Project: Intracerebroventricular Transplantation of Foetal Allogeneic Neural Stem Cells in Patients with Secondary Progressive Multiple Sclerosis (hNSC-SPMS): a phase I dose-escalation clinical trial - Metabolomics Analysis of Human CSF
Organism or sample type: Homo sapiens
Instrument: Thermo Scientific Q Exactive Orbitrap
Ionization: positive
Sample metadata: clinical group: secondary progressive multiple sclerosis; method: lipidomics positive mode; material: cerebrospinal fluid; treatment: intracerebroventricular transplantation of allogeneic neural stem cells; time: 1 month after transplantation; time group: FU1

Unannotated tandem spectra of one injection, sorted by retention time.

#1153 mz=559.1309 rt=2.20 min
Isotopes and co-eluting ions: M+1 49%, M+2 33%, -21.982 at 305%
91.058(5),301.059(3),358.068(5),359.070(3),559.131(100)

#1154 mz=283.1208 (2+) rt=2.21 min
207.033(2),223.064(56),225.043(100),227.022(12),285.009(2),301.060(8)

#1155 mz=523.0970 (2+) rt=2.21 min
72.835(3),73.048(17),91.058(100),109.068(4),125.469(3),127.663(4),167.056(17),169.053(5),298.416(3),299.062(10),
301.058(10),303.057(4),344.975(6),359.027(14),418.994(14),514.733(3),515.039(4),545.364(3)

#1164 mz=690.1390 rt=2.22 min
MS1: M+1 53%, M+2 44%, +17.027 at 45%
89.991(28),91.058(49),154.026(30),167.055(76),534.968(100),541.736(38),552.979(45),638.172(35)

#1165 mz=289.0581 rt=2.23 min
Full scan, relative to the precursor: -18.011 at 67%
133.910(71),174.036(68),212.989(71),220.128(68),247.011(100),277.274(75)

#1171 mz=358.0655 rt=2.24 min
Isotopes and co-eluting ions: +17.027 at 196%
73.048(23),91.058(100),92.057(16),92.062(12),93.055(28),112.866(7),135.081(14),191.107(33),271.975(11),286.011(15),
287.007(26),288.008(34),300.060(40),358.069(26)

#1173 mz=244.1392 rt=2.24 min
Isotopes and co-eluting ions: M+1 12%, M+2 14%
93.018(5),101.009(13),119.019(100),137.030(64),142.035(61),160.045(30),161.066(91),179.077(71),184.082(4),228.040(6)

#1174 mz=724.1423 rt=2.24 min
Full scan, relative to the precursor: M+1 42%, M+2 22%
53.579(81),54.360(76),62.372(80),71.003(71),109.744(86),124.502(85),156.453(100),173.134(79),199.514(89),245.320(77),
537.127(99)

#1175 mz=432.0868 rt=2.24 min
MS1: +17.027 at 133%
91.058(100),167.056(36),232.192(26),362.028(63)

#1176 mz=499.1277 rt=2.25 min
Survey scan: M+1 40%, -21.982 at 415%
50.617(77),53.686(75),63.593(84),73.995(96),76.525(85),148.984(100),303.626(96),491.662(98)

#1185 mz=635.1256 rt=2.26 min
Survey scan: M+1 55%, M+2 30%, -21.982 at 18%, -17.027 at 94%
56.837(72),63.513(77),105.040(87),122.624(100),246.271(98),441.609(97)

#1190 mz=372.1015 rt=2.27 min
61.011(2),73.048(38),74.047(6),74.051(5),91.058(100),92.057(15),92.062(7),167.055(3),168.056(2),267.998(2),
268.979(5),269.978(7),285.009(20),286.010(59),299.060(3),300.062(7),304.021(6),356.071(24)

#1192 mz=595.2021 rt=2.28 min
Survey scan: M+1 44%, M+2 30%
59.061(100),61.074(5),73.047(8),91.058(27),113.954(4),167.056(8),179.197(4),239.095(6),296.857(5),325.957(4),
357.067(6),398.756(6),445.096(5),492.539(4)

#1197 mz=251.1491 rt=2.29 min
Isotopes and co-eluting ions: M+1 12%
61.965(4),135.045(5),135.081(13),149.045(18),167.056(100),200.143(6),209.102(30)

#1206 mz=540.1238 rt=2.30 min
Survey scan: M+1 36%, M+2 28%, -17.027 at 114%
73.048(25),91.002(10),91.058(100),109.141(11),167.055(19),223.064(24),225.042(29),285.011(17),299.061(17),358.069(17),
400.984(20),418.995(86),450.096(16),525.106(17)

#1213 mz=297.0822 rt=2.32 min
73.047(6),91.058(25),225.043(13),237.079(13),256.263(12),266.999(19),281.051(18),283.030(100)

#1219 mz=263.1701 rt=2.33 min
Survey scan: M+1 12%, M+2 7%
119.019(99),137.030(83),143.873(8),161.066(100),179.052(11),179.076(74)

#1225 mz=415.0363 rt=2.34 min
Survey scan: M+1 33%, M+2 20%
73.048(23),91.058(100),93.037(3),109.068(2),119.086(8),285.009(8),326.968(4),344.976(71),355.070(23),373.081(3),
399.004(2),415.038(12)

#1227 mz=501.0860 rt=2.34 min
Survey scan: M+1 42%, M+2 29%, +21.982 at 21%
52.984(72),78.580(87),81.679(70),166.469(100),282.490(89),325.168(90)

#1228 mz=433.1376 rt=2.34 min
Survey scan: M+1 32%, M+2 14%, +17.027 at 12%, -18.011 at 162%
73.048(25),91.058(100),93.055(13),215.821(7),282.263(8),342.997(14),344.976(30),346.977(15),359.027(26),363.022(13),
397.834(9)

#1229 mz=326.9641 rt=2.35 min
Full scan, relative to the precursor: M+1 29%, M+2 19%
57.271(84),59.320(95),59.846(85),60.887(100),67.111(82),71.957(85),86.465(89),86.830(96),103.763(89),118.438(88),
291.063(100)

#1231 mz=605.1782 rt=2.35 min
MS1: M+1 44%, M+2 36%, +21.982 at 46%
61.888(60),80.912(63),163.039(71),247.229(76),353.961(84),384.039(88),432.872(75),487.080(81),487.756(81),529.085(82),
531.070(87),545.116(100),554.594(86),563.133(84)

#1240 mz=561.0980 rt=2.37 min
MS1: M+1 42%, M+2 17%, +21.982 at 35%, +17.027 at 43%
52.465(65),83.286(73),106.777(80),151.230(85),238.687(81),339.368(100),357.825(82),374.507(87)

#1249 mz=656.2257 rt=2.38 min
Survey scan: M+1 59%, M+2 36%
60.961(72),80.882(71),94.973(73),187.951(81),217.248(100),549.811(92)

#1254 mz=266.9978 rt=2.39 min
85.938(23),183.803(27),209.038(29),225.043(100),236.754(26)

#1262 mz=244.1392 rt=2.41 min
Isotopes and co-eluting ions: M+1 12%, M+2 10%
67.947(3),101.009(6),119.019(100),137.030(62),142.035(50),160.046(19),161.066(63),179.076(63),202.092(5),228.041(11)

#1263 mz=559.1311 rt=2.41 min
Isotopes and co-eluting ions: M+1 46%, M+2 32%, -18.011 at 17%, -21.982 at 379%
203.819(55),254.088(69),359.070(59),493.375(72),559.125(100)

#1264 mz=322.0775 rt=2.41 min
70.070(8),90.905(7),269.088(8),281.052(12),299.062(100)

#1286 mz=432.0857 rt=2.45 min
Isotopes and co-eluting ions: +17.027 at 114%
63.883(27),91.058(100),101.046(35),242.958(27),243.246(30),257.289(32),383.255(28)

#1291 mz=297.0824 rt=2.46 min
73.048(6),91.058(24),225.043(10),237.080(8),256.263(11),266.999(14),281.051(15),281.324(4),283.030(100)

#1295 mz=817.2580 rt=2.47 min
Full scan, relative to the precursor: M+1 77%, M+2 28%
59.061(100),62.883(37),79.050(31),86.688(34),117.197(33),411.684(40)

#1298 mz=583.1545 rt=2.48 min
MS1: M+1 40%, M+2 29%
75.911(17),91.058(100),105.890(17),125.056(17),258.226(19),521.853(21),521.939(30)

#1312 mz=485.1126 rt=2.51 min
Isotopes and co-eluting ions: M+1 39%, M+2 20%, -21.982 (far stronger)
103.998(53),172.192(54),257.951(60),295.952(55),411.448(61),485.108(100)

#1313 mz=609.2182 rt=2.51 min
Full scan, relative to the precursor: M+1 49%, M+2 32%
59.061(100),108.063(5),179.893(6),401.785(5),521.758(5)

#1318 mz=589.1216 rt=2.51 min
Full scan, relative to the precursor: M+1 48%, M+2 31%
53.903(69),215.186(92),221.043(83),323.872(90),459.121(100)

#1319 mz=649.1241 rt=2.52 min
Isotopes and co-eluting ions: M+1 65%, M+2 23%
108.122(77),124.065(100),343.379(91),487.011(93)

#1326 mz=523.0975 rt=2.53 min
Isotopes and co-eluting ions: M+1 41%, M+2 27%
62.991(3),73.048(14),91.058(100),100.115(4),102.090(3),167.056(9),282.085(3),293.743(3),359.027(8),400.329(4),
418.994(7),512.167(4)

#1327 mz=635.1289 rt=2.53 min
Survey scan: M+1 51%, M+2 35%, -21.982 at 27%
64.910(14),91.058(34),148.175(15),635.128(100)

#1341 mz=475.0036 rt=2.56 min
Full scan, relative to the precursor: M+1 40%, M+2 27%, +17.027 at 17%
54.005(12),58.047(14),73.047(23),91.058(100),151.172(16),415.038(23),422.866(18)

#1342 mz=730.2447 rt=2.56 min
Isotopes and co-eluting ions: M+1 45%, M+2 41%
62.903(75),70.981(75),296.218(81),381.424(100),483.330(93),578.964(94),722.999(87)

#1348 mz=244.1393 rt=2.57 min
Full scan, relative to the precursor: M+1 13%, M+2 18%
101.009(5),117.053(3),119.019(100),137.030(71),142.035(71),143.056(5),160.045(38),161.041(4),161.066(90),166.998(4),
179.076(79)

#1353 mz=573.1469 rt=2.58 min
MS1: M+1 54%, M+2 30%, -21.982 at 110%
51.061(75),80.013(71),112.983(66),176.998(69),300.277(65),456.820(100)

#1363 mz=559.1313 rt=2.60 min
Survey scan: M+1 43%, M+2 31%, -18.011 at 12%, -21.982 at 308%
57.099(51),63.656(59),66.729(66),70.396(69),82.435(63),117.390(64),141.703(66),170.908(69),235.570(77),559.130(100)

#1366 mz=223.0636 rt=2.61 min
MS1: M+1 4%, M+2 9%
91.058(12),119.019(7),207.033(21),223.063(100)

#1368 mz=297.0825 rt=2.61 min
51.920(4),73.028(4),91.058(21),213.899(7),256.263(11),266.999(12),281.051(21),283.031(100)

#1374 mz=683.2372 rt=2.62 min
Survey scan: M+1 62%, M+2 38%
59.061(100),65.037(33),70.028(32),75.886(28),102.042(35),140.898(34),147.941(31),184.073(30),285.205(35),357.912(42),
464.234(39),596.837(41)

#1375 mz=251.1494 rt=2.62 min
115.094(10),135.080(11),149.024(19),149.045(10),167.056(100),209.103(19),233.876(10)

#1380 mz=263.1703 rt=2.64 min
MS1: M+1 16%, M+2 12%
59.055(5),101.009(11),104.993(13),119.019(100),134.895(5),137.029(58),161.041(12),161.066(98),179.051(9),179.076(72),
203.113(7),221.124(7)

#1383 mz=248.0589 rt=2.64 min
52.934(34),72.009(42),162.967(44),225.043(100)

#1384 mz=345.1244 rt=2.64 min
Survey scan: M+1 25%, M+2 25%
50.268(15),50.707(17),68.409(19),69.314(16),76.265(16),83.299(18),85.784(23),93.722(17),104.993(24),145.346(19),
261.030(100),303.045(20)

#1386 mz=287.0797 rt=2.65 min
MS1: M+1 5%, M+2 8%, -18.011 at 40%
51.967(70),61.785(80),64.687(84),77.423(75),104.671(100),115.671(92),118.416(82),129.414(73)

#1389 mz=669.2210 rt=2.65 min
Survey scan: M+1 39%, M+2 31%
59.061(100),64.065(23),81.934(25),82.931(24),88.104(29),91.058(45),307.384(26),491.127(30),575.576(27)

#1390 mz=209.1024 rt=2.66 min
89.971(2),100.132(2),107.050(3),135.081(67),139.012(2),149.023(80),149.045(9),167.034(5),167.055(100),169.035(4),
209.101(5)

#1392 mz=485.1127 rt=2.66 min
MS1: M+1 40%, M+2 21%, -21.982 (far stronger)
70.943(48),86.081(49),117.869(53),485.116(100)

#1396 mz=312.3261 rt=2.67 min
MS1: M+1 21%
58.434(44),58.817(41),58.852(40),60.310(38),71.086(49),74.699(44),97.079(47),99.375(43),307.456(51),312.325(100)

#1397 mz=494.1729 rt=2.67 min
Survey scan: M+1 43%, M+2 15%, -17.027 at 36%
60.606(85),62.735(85),79.563(90),160.499(87),184.018(78),313.978(100)

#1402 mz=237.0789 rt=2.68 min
63.076(20),69.000(21),73.891(21),107.918(21),223.062(39),237.079(100)

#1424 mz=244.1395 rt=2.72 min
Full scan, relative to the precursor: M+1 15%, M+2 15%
101.009(7),119.019(100),137.030(69),142.035(53),160.046(26),161.040(7),161.066(78),179.076(69),184.082(5),200.796(4),
203.916(4)

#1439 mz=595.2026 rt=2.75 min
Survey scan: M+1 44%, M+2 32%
53.932(40),58.089(35),59.061(100),61.987(41),83.054(47),91.058(50),176.962(45),295.924(45),468.303(41)

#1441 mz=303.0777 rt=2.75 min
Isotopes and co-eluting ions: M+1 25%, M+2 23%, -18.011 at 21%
51.561(67),51.958(73),60.387(85),65.177(74),65.470(97),66.359(93),90.978(96),90.983(87),108.219(100),289.516(85)

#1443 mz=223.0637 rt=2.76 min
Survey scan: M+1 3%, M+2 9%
55.991(6),91.058(10),93.047(5),117.127(6),204.830(8),207.033(20),223.064(100)

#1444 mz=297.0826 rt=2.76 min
59.980(5),67.961(5),83.906(6),91.058(18),111.132(7),225.043(13),256.263(11),267.000(17),281.050(30),283.030(100)

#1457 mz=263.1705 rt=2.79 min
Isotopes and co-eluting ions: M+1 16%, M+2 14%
101.009(8),104.993(7),119.019(100),137.030(71),161.041(15),161.066(100),179.051(15),179.076(80),203.112(6)

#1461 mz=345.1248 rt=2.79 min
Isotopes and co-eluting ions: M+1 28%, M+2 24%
57.059(10),71.000(10),76.984(10),261.030(100)

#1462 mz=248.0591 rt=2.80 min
51.353(29),53.592(36),53.594(30),55.158(37),71.018(35),72.263(36),78.433(40),116.053(38),119.452(44),128.621(39),
177.501(40),182.482(47),222.446(38),222.685(44),225.043(100)

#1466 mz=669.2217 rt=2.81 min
56.996(27),59.049(30),59.061(100),104.114(36),132.877(30),191.802(30),337.210(41),407.661(33),627.677(34),656.618(39)

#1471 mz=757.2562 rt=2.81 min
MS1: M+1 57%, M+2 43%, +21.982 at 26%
59.061(100),75.779(50),77.722(51),126.809(59),684.883(70),716.409(68)

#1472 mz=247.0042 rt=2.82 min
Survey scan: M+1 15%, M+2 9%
50.367(29),71.483(31),104.993(100),121.338(32),124.087(62),124.356(35),133.785(39),179.727(41),205.988(48)

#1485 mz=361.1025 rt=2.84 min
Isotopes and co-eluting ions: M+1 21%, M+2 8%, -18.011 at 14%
75.045(35),211.818(44),277.008(100),295.982(42)

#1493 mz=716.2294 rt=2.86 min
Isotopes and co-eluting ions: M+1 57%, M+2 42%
88.122(77),299.848(92),402.940(91),563.573(100)

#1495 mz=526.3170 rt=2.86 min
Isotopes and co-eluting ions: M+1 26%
63.920(79),153.110(85),191.862(88),209.117(88),445.829(88),522.379(100)

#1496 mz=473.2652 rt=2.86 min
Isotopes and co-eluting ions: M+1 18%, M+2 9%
59.061(100),93.076(96),110.137(88),215.932(94)

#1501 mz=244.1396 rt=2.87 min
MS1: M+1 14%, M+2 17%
53.948(2),101.009(11),119.019(100),129.044(3),137.030(71),137.082(4),142.035(69),143.055(3),160.046(31),161.041(5),
161.066(75),179.053(3),179.077(73),184.081(6)

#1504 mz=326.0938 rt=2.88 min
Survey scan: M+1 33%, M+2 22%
109.937(17),261.030(100),297.373(24),313.729(22)
